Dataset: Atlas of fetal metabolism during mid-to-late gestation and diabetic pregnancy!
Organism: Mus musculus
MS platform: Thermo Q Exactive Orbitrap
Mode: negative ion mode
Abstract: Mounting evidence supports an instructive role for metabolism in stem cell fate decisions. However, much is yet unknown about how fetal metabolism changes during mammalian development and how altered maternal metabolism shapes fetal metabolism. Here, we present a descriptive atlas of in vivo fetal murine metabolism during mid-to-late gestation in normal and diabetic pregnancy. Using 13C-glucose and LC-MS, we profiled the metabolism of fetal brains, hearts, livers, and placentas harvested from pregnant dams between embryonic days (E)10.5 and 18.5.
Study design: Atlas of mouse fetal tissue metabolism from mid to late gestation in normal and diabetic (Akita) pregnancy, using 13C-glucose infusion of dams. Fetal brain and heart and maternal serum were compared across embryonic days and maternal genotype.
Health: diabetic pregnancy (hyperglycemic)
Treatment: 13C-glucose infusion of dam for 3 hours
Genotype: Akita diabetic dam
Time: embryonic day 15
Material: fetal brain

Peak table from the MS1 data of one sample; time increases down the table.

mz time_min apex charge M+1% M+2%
255.8210 6.58 4.6e4 - - -
271.9587 6.58 4.1e4 - - -
196.0636 6.58 3.7e4 - - -
239.1135 6.58 3.6e4 - - -
224.9390 6.58 3.5e4 - - -
304.0145 6.58 3.4e4 - - -
330.9172 6.58 3.0e4 - - -
268.9290 6.58 2.7e4 - - -
361.0055 6.58 2.5e4 - - -
257.8178 6.63 7.9e4 - - -
410.0603 6.63 7.4e4 - - -
214.9950 6.63 7.0e4 - - -
183.0297 6.63 6.2e4 - - -
386.1286 6.63 5.9e4 - - -
201.8003 6.63 5.8e4 - - -
332.0156 6.63 5.6e4 - - -
180.9895 6.63 4.2e4 - - -
226.9368 6.63 3.9e4 - - -
337.0399 6.63 3.6e4 - - -
286.9106 6.63 3.5e4 - - -
133.0593 6.63 3.0e4 - - -
328.1022 6.63 2.5e4 - - -
224.0113 6.63 2.4e4 - - -
572.0769 6.68 2.4e5 1 20 -
346.0058 6.68 1.6e5 - - -
283.1124 6.68 1.4e5 1 21 -
324.0965 6.68 1.4e5 - - -
317.1072 6.68 1.3e5 - - -
432.0429 6.68 1.2e5 - - -
242.1337 6.68 1.1e5 - - -
241.9880 6.68 1.1e5 - - -
134.8929 6.68 9.2e4 - - -
442.1197 6.68 8.6e4 - - -
331.1132 6.68 7.3e4 - - -
292.0890 6.68 7.0e4 - - -
259.1221 6.68 6.8e4 - - -
330.0177 6.68 6.6e4 - - -
327.0847 6.68 6.1e4 - - -
132.0560 6.68 6.0e4 - - -
493.1318 6.68 6.0e4 - - -
362.0257 6.68 4.9e4 - - -
345.0094 6.68 4.2e4 - - -
269.0144 6.68 3.9e4 - - -
372.9689 6.68 2.8e4 - - -
216.9920 6.68 2.5e4 - - -
286.0685 6.73 2.3e5 1 29 35
144.0046 6.73 2.2e5 - - -
262.9946 6.73 2.1e5 - - -
290.0871 6.73 2.0e5 - - -
260.9966 6.73 2.0e5 - - -
170.9952 6.73 1.8e5 - - -
332.0735 6.73 1.6e5 - - -
523.1423 6.73 1.6e5 - - -
381.0826 6.73 1.4e5 - - -
485.0728 6.73 1.2e5 - - -
185.0108 6.73 1.2e5 - - -
118.0350 6.73 1.2e5 - - -
507.0545 6.73 1.2e5 - - -
160.0597 6.73 1.2e5 - - -
453.1199 6.73 1.2e5 - - -
381.0292 6.73 1.1e5 - - -
369.1188 6.73 9.9e4 - - -
285.0442 6.73 9.9e4 - - -
301.9881 6.73 9.6e4 - - -
423.9829 6.73 9.5e4 - - -
220.0567 6.73 8.8e4 - - -
184.0802 6.73 8.7e4 - - -
551.1369 6.73 8.7e4 - - -
326.0631 6.73 8.5e4 - - -
262.0728 6.73 8.4e4 - - -
373.0969 6.73 7.9e4 - - -
434.0588 6.73 7.8e4 - - -
472.1283 6.73 7.8e4 - - -
355.1035 6.73 7.1e4 - - -
533.1265 6.73 7.0e4 - - -
264.0145 6.73 6.7e4 - - -
289.0785 6.73 6.5e4 - - -
432.0957 6.73 5.6e4 - - -
285.5350 6.73 5.3e4 - - -
380.0863 6.73 5.2e4 - - -
285.1192 6.73 4.6e4 - - -
176.0549 6.73 4.2e4 - - -
311.1072 6.73 4.1e4 - - -
289.0689 6.73 3.5e4 - - -
202.0820 6.73 3.2e4 - - -
226.9043 6.73 2.6e4 - - -
176.0079 6.79 2.2e5 - - -
195.0184 6.79 1.8e5 - - -
118.0341 6.79 1.6e5 - - -
242.0224 6.79 1.5e5 - - -
225.0640 6.79 1.4e5 - - -
247.0390 6.79 1.4e5 - - -
263.0872 6.79 1.3e5 - - -
210.9301 6.79 1.2e5 - - -
270.0276 6.79 1.0e5 - - -
118.0448 6.79 9.1e4 - - -
339.0722 6.79 8.8e4 - - -
294.9919 6.79 7.8e4 - - -
377.1545 6.79 7.1e4 - - -
242.0497 6.79 7.0e4 - - -
195.0768 6.79 6.9e4 - - -
370.1383 6.79 6.9e4 - - -
446.1490 6.79 6.8e4 - - -
247.0486 6.79 5.1e4 - - -
244.0220 6.79 4.5e4 - - -
226.9588 6.79 4.3e4 - - -
132.0648 6.79 3.9e4 - - -
222.0639 6.79 3.8e4 - - -
214.0474 6.79 3.7e4 - - -
322.0933 6.84 2.4e5 - - -
99.0070 6.84 2.4e5 - - -
377.1282 6.84 2.2e5 - - -
300.0840 6.84 2.0e5 - - -
259.0898 6.84 1.8e5 - - -
391.1343 6.84 1.7e5 - - -
308.1143 6.84 1.6e5 - - -
72.0075 6.84 1.5e5 - - -
74.0231 6.84 1.5e5 - - -
194.9767 6.84 1.3e5 - - -
216.0495 6.84 1.1e5 - - -
377.0001 6.84 1.1e5 - - -
482.1154 6.84 1.1e5 - - -
398.0966 6.84 1.0e5 - - -
195.1222 6.84 9.3e4 - - -
177.0389 6.84 9.1e4 - - -
328.1232 6.84 8.7e4 - - -
182.9558 6.84 8.5e4 - - -
405.1238 6.84 7.9e4 - - -
405.0866 6.84 7.9e4 - - -
158.0418 6.84 7.7e4 - - -
395.0104 6.84 7.7e4 - - -
195.0304 6.84 7.2e4 - - -
292.0148 6.84 7.2e4 - - -
306.1486 6.84 7.2e4 - - -
209.0652 6.84 6.9e4 - - -
274.1761 6.84 6.6e4 - - -
292.1024 6.84 6.1e4 - - -
341.0706 6.84 5.9e4 - - -
201.0696 6.84 5.9e4 - - -
210.0321 6.84 5.5e4 - - -
396.0932 6.84 5.1e4 - - -
182.0206 6.84 5.0e4 - - -
331.0701 6.84 4.8e4 - - -
119.0463 6.84 4.8e4 - - -
319.0020 6.84 4.7e4 - - -
363.0208 6.84 4.7e4 - - -
115.0019 6.89 2.4e5 - - -
299.0232 6.89 2.2e5 - - -
292.0659 6.89 2.2e5 - - -
270.1277 6.89 2.2e5 - - -
221.0512 6.89 2.1e5 1 18 40
358.1338 6.89 2.0e5 - - -
381.0705 6.89 1.9e5 - - -
142.9968 6.89 1.6e5 - - -
431.1018 6.89 1.3e5 - - -
144.0649 6.89 9.1e4 - - -
118.0538 6.89 8.8e4 - - -
429.1385 6.89 8.7e4 - - -
267.1176 6.89 7.9e4 - - -
413.1086 6.89 7.4e4 - - -
309.0926 6.89 6.8e4 - - -
395.0615 6.89 6.6e4 - - -
90.9697 6.89 5.5e4 - - -
229.0817 6.89 5.5e4 - - -
198.0597 6.89 4.6e4 - - -
388.1232 6.89 4.6e4 - - -
386.0920 6.89 4.4e4 - - -
368.1227 6.89 3.5e4 - - -
443.1190 6.94 2.1e5 1 19 -
282.0499 6.94 2.0e5 - - -
190.0306 6.94 1.9e5 - - -
521.0305 6.94 1.7e5 - - -
297.9710 6.94 1.4e5 - - -
256.0483 6.94 1.2e5 - - -
149.0437 6.94 1.2e5 - - -
231.0972 6.94 1.1e5 - - -
314.0172 6.94 1.1e5 - - -
375.1131 6.94 1.0e5 - - -
395.1413 6.94 6.4e4 - - -
433.1104 6.94 5.7e4 - - -
195.0864 6.94 5.7e4 - - -
369.0654 6.94 5.6e4 - - -
221.0653 6.94 4.3e4 - - -
366.1192 6.94 4.3e4 - - -
302.0715 6.94 3.8e4 - - -
301.1227 6.94 3.3e4 - - -
389.1208 6.99 2.3e5 - - -
320.0639 6.99 1.9e5 - - -
334.0797 6.99 1.5e5 - - -
382.1014 6.99 6.7e4 - - -
282.0638 6.99 4.9e4 - - -
999.1052 7.04 1.5e5 - - -
168.0414 7.04 1.0e5 - - -
382.0744 7.04 4.0e4 - - -
507.1462 7.04 3.2e4 - - -
367.1026 7.09 1.2e5 - - -
207.9882 7.09 1.0e5 - - -
248.9675 7.09 8.9e4 - - -
286.9765 7.09 7.6e4 - - -
272.9984 7.09 7.2e4 - - -
